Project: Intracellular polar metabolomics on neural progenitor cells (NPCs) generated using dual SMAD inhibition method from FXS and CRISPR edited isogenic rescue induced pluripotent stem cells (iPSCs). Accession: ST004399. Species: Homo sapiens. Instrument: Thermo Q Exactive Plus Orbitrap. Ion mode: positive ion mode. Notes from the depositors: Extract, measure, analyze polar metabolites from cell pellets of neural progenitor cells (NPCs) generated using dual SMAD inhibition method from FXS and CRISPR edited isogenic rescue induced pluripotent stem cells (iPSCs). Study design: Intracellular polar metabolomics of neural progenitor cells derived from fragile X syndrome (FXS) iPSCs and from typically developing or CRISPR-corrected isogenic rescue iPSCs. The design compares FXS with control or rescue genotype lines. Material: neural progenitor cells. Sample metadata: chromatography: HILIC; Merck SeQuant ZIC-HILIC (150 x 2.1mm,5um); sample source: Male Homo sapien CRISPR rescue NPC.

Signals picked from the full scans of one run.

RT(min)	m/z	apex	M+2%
2.73	177.066	8.1e4	-
2.73	112.039	7.9e4	-
2.76	240.268	2.7e5	-
2.76	345.231	2.0e5	-
2.76	330.315	1.4e5	-
2.76	134.095	1.3e5	-
2.76	125.073	8.4e4	-
2.76	115.050	8.0e4	-
2.76	271.128	6.9e4	-
2.78	123.085	4.5e5	-
2.78	242.284	4.4e5	-
2.78	83.082	3.1e5	-
2.81	100.076	2.2e5	-
2.81	629.314	1.5e5	-
2.81	346.310	9.8e4	-
2.81	525.230	9.6e4	-
2.81	393.209	9.3e4	-
2.81	383.217	7.7e4	-
2.83	151.096	6.5e5	-
2.83	174.128	1.7e5	-
2.83	206.139	1.3e5	-
2.83	220.133	1.1e5	-
2.83	284.331	1.0e5	-
2.83	341.180	8.6e4	-
2.83	84.509	7.0e4	-
2.85	298.186	3.1e5	-
2.85	177.095	1.8e5	-
2.85	301.205	1.4e5	-
2.85	175.086	1.3e5	-
2.85	173.128	1.2e5	-
2.85	332.135	1.1e5	-
2.85	185.128	9.7e4	-
2.85	232.040	8.8e4	-
2.85	717.365	8.7e4	-
2.85	761.392	7.0e4	-
2.85	150.055	6.7e4	-
2.88	298.096	3.8e5	-
2.88	249.144	1.9e5	-
2.88	368.424	9.8e4	-
2.88	746.604	8.2e4	-
2.90	186.076	1.9e5	-
2.90	268.123	1.2e5	-
2.90	296.098	1.1e5	-
2.90	144.113	9.2e4	-
2.90	182.092	8.1e4	-
2.92	268.092	2.8e5	-
2.92	541.261	2.5e5	-
2.92	119.035	9.7e4	-
2.92	74.409	8.5e4	-
2.92	119.084	7.7e4	-
2.95	268.089	3.2e5	-
2.95	585.288	1.9e5	-
2.95	546.487	9.5e4	-
2.95	128.118	8.1e4	-
2.95	251.102	7.6e4	-
2.97	74.061	3.4e5	-
2.97	407.167	1.4e5	-
2.97	127.039	1.1e5	-
2.97	136.056	1.0e5	-
2.97	192.113	6.4e4	-
3.00	171.185	1.6e5	-
3.00	141.121	9.0e4	-
3.02	268.119	3.4e5	-
3.02	498.239	1.1e5	-
3.02	72.045	8.3e4	-
3.04	171.076	1.4e5	-
3.04	178.116	1.0e5	-
3.07	363.141	1.6e5	-
3.07	208.154	1.2e5	-
3.07	268.127	7.7e4	-
3.07	192.069	6.3e4	-
3.09	389.257	2.1e5	-
3.09	268.084	1.3e5	-
3.09	383.217	1.2e5	-
3.09	212.237	1.1e5	-
3.09	174.076	1.0e5	-
3.11	150.128	1.6e5	-
3.11	136.076	1.1e5	-
3.11	119.085	1.0e5	-
3.11	222.076	6.3e4	-
3.14	409.183	6.4e5	-
3.14	453.209	5.8e5	-
3.14	497.235	3.5e5	-
3.14	348.326	3.4e5	-
3.14	477.309	1.4e5	-
3.14	326.181	1.1e5	-
3.14	253.118	8.4e4	-
3.14	89.071	8.3e4	-
3.14	131.070	6.9e4	-
3.16	328.196	4.2e5	-
3.16	327.201	4.1e5	-
3.16	268.116	3.0e5	-
3.16	112.076	2.1e5	-
3.16	87.044	1.6e5	-
3.16	373.226	1.0e5	-
3.16	174.112	9.1e4	-
3.16	278.247	8.5e4	-
3.16	284.331	7.2e4	-
3.19	204.087	2.1e5	-
3.19	245.113	1.9e5	-
3.19	136.067	1.3e5	-
3.19	124.052	1.0e5	-
3.19	154.072	8.5e4	-
3.21	178.114	2.4e5	-
3.21	355.063	2.2e5	-
3.21	248.112	1.4e5	-
3.21	190.050	8.3e4	-
3.21	131.081	8.2e4	-
3.23	305.157	2.9e5	-
3.23	140.070	2.4e5	-
3.23	297.154	1.9e5	-
3.23	400.243	9.1e4	-
3.23	101.108	9.0e4	-
3.23	263.081	8.9e4	-
3.23	139.106	8.6e4	-
3.26	284.170	2.8e5	-
3.26	235.118	8.0e4	-
3.26	189.113	7.8e4	-
3.26	198.112	5.7e4	-
3.28	119.049	2.4e5	-
3.28	138.066	2.2e5	-
3.28	277.199	1.6e5	-
3.28	305.099	1.6e5	-
3.28	275.089	1.3e5	-
3.28	186.221	1.2e5	-
3.28	128.118	1.1e5	-
3.28	214.107	1.1e5	-
3.28	219.123	1.1e5	-
3.28	349.329	8.3e4	-
3.28	170.096	8.2e4	-
3.28	333.152	5.5e4	-
3.31	167.093	6.6e5	-
3.31	210.196	1.3e5	-
3.31	119.085	8.5e4	-
3.31	271.128	7.5e4	-
3.31	150.112	6.7e4	-
3.33	314.180	3.3e5	-
3.33	159.076	1.7e5	-
3.33	267.144	1.6e5	-
3.33	319.115	1.5e5	-
3.33	196.097	1.2e5	-
3.33	194.129	1.1e5	-
3.33	118.091	9.6e4	-
3.33	197.128	9.1e4	-
3.33	319.136	8.9e4	-
3.33	196.126	8.7e4	-
3.33	356.191	8.6e4	-
3.33	170.129	8.3e4	-
3.33	230.150	8.2e4	-
3.33	149.100	7.4e4	-
3.33	782.472	6.7e4	-
3.33	182.092	6.6e4	-
3.35	170.092	1.5e5	-
3.35	223.117	1.2e5	-
3.35	115.050	8.1e4	-
3.35	150.102	7.7e4	-
3.35	525.230	7.5e4	-
3.38	178.129	2.5e5	-
3.38	335.110	2.0e5	-
3.38	148.043	1.7e5	-
3.38	220.108	8.4e4	-
3.38	235.107	8.0e4	-
3.38	127.050	8.0e4	-
3.38	168.102	6.9e4	-
3.40	178.131	2.7e5	-
3.40	192.065	9.5e4	-
3.40	268.127	7.0e4	-
3.42	130.086	3.7e5	-
3.42	410.186	1.4e5	-
3.42	131.081	8.6e4	-
3.42	89.071	7.9e4	-
3.45	179.119	1.6e5	-
3.45	176.037	1.2e5	-
3.47	439.327	1.3e5	-
3.47	170.117	1.1e5	-
3.47	163.098	8.7e4	-
3.47	259.128	7.4e4	-
3.50	268.092	2.6e5	-
3.50	137.107	9.5e4	-
3.52	253.128	3.0e5	-
3.52	261.130	2.7e5	-
3.52	196.133	1.6e5	-
3.52	270.154	1.4e5	-
3.52	119.085	1.1e5	-
3.52	136.056	1.0e5	-
3.52	164.056	1.0e5	-
3.52	114.128	9.3e4	-
3.52	365.206	8.9e4	-
3.52	182.165	8.5e4	-
3.52	150.091	8.5e4	-
3.52	182.092	8.0e4	-
3.52	534.312	6.4e4	-
3.54	277.104	6.3e5	-
3.54	198.080	6.1e5	-
3.54	379.136	1.7e5	-
3.54	366.160	1.4e5	-
3.54	177.112	1.1e5	-
3.54	250.988	6.9e4	-
3.57	177.138	1.0e5	-
3.57	178.086	9.3e4	-
3.57	243.134	8.1e4	-
3.57	295.201	7.5e4	-
3.57	238.118	6.9e4	-
3.57	220.108	6.7e4	-
3.57	156.102	5.9e4	-
3.59	79.042	1.4e5	-
3.59	116.144	7.4e4	-
3.59	237.123	7.2e4	-
3.59	209.128	5.8e4	-
3.61	320.294	5.2e5	-
3.61	160.076	1.4e5	-
3.61	175.097	1.4e5	-
3.61	136.067	1.2e5	-
3.61	127.032	1.0e5	-
3.61	222.076	7.4e4	-
3.61	278.108	7.4e4	-
3.61	220.040	6.5e4	-
3.64	251.102	8.2e4	-
3.64	141.051	6.9e4	-
3.66	139.050	6.8e5	-
3.66	222.112	1.2e5	-
3.66	224.091	7.8e4	-
3.69	157.170	6.1e5	-
3.69	342.336	5.9e4	-
3.71	91.055	6.1e5	-
3.71	134.081	2.0e5	-
3.71	321.298	1.1e5	-
3.71	92.058	1.0e5	-
3.71	128.082	8.0e4	-
3.71	220.096	7.9e4	-
3.73	291.084	2.3e5	-
3.73	405.199	8.1e4	-
3.76	131.085	2.5e5	-
3.76	256.175	1.8e5	-
3.76	254.159	1.4e5	-
3.76	149.128	9.0e4	-
3.76	339.373	8.6e4	-
3.76	200.237	8.2e4	-
3.76	72.045	7.1e4	-
3.76	268.080	6.9e4	-
3.76	106.053	6.6e4	-
3.78	87.056	9.0e4	-
3.78	227.085	8.3e4	-
3.78	115.050	7.1e4	-
3.80	321.131	6.8e5	-
3.80	233.078	2.1e5	-
3.80	192.113	1.1e5	-
3.80	177.112	8.5e4	-
3.80	164.082	8.5e4	-
3.80	762.592	8.4e4	-
3.80	119.118	7.0e4	-
3.83	94.065	1.8e5	-
3.83	228.232	1.4e5	-
3.83	196.126	8.5e4	-
3.83	227.139	7.8e4	-
3.83	174.076	7.6e4	-
3.83	175.144	6.7e4	-
3.85	230.140	2.7e5	-
3.85	188.092	2.3e5	-
3.85	232.118	8.8e4	-
3.85	178.098	8.5e4	-
3.85	268.127	8.4e4	-
3.88	122.060	1.6e5	-
3.88	143.118	1.0e5	-
3.88	108.081	8.3e4	-
3.90	279.159	1.2e5	-
3.90	229.154	9.2e4	-
3.92	142.105	1.2e5	-
3.92	335.130	1.1e5	-
3.92	407.167	1.0e5	-
3.92	182.048	9.4e4	-
3.92	207.076	7.1e4	-
3.95	178.133	1.7e5	-
3.95	372.318	1.5e5	-
3.95	383.217	9.0e4	-
3.95	156.102	9.0e4	-
3.95	146.137	7.3e4	-
3.97	278.247	1.2e5	-
3.97	251.102	1.0e5	-
3.97	118.091	1.0e5	-
3.97	220.108	8.6e4	-
3.97	214.099	8.1e4	-
3.97	221.186	7.0e4	-
4.00	209.102	2.3e5	-
4.00	140.070	1.9e5	-
4.00	85.029	1.6e5	-
4.00	173.081	1.1e5	-
4.00	296.098	9.3e4	-
4.00	233.151	8.3e4	-
4.00	219.123	7.0e4	-
4.00	271.128	6.6e4	-
4.04	127.087	6.6e5	-
4.04	467.188	1.1e5	-
4.04	136.056	1.0e5	-
4.04	787.602	9.6e4	-
4.04	126.077	7.5e4	-
4.04	250.118	7.0e4	-
4.07	217.104	1.6e5	-
4.07	234.159	1.5e5	-
4.07	240.142	9.9e4	-
4.07	216.087	8.5e4	-
4.07	208.133	7.8e4	-
4.07	266.123	7.7e4	-
4.09	154.053	1.3e5	-
4.11	128.954	1.9e5	-
4.11	136.067	1.2e5	-
4.14	207.076	8.7e4	-
4.14	231.084	7.4e4	-
4.16	125.082	1.5e5	-
4.16	161.096	1.1e5	-
4.16	119.086	9.7e4	-
4.16	228.134	6.2e4	-
4.19	365.206	8.3e4	-
4.19	116.144	7.3e4	-
4.21	170.096	9.7e4	-
4.21	203.102	9.0e4	-
4.21	263.081	8.6e4	-
4.23	279.093	1.4e5	-
4.23	168.102	1.0e5	-
4.23	200.237	8.6e4	-
4.23	82.066	7.2e4	-
4.23	255.133	7.0e4	-
4.23	149.100	6.1e4	-
4.26	88.022	2.1e5	-
4.26	271.128	7.2e4	-
4.28	238.118	1.1e5	-
4.28	282.119	8.5e4	-
4.28	108.081	8.3e4	-
4.28	284.196	7.3e4	-
4.28	177.138	6.2e4	-
4.30	159.149	3.5e5	-
4.30	134.027	2.0e5	-
4.30	141.051	9.1e4	-
4.30	259.128	8.2e4	-
4.30	194.081	7.9e4	-
4.30	550.627	7.3e4	-
4.30	119.118	6.2e4	-
4.33	112.039	2.0e5	-
4.33	248.077	1.7e5	-
4.33	122.071	1.6e5	-
4.33	368.424	1.2e5	-
4.33	222.076	1.2e5	-
4.33	208.108	1.1e5	-
4.33	134.071	9.0e4	-
4.33	114.128	8.8e4	-
4.33	236.091	8.2e4	-
4.33	176.082	7.7e4	-
4.33	250.987	7.5e4	-
4.33	187.086	7.4e4	-
4.35	140.070	2.8e5	-
4.35	222.116	2.7e5	-
4.35	205.097	1.7e5	-
4.35	118.082	1.6e5	-
4.35	154.053	1.1e5	-
4.35	149.082	1.0e5	-
4.35	428.275	8.7e4	-
4.35	164.082	7.6e4	-
4.38	220.127	5.3e5	-
4.38	189.123	2.1e5	-
4.38	170.065	1.5e5	-
4.38	183.076	1.4e5	-
4.38	182.084	1.2e5	-
4.38	126.091	1.0e5	-
4.38	87.056	1.0e5	-
4.38	192.088	8.8e4	-
4.40	124.076	5.5e5	-
4.40	146.980	4.3e5	-
4.40	160.097	2.6e5	-
4.40	107.061	2.5e5	-
4.40	153.066	1.9e5	-
4.40	119.060	1.8e5	-
4.40	206.081	1.8e5	-
4.40	178.072	1.7e5	-
4.40	141.121	1.5e5	-
4.40	160.062	1.4e5	-
4.40	247.057	1.4e5	-
4.40	283.113	1.3e5	-
4.40	206.117	1.0e5	-
4.40	175.108	8.5e4	-
4.40	421.173	8.2e4	-
4.40	266.123	7.9e4	-
4.40	182.048	7.8e4	-
4.40	122.096	7.1e4	-
4.40	232.082	6.4e4	-
4.42	220.097	1.8e5	-
4.42	169.072	1.7e5	-
4.42	136.067	1.5e5	-
4.42	118.091	1.5e5	-
4.42	156.102	1.4e5	-
4.42	281.116	1.3e5	-
4.42	217.118	1.2e5	-
4.42	176.118	1.1e5	-
4.42	220.222	1.1e5	-
4.42	275.089	7.8e4	-
4.42	386.238	7.6e4	-
4.42	157.045	7.0e4	-
4.45	257.149	1.0e5	-
4.45	345.231	9.6e4	-
4.47	221.115	3.3e5	-
4.47	142.086	2.6e5	-
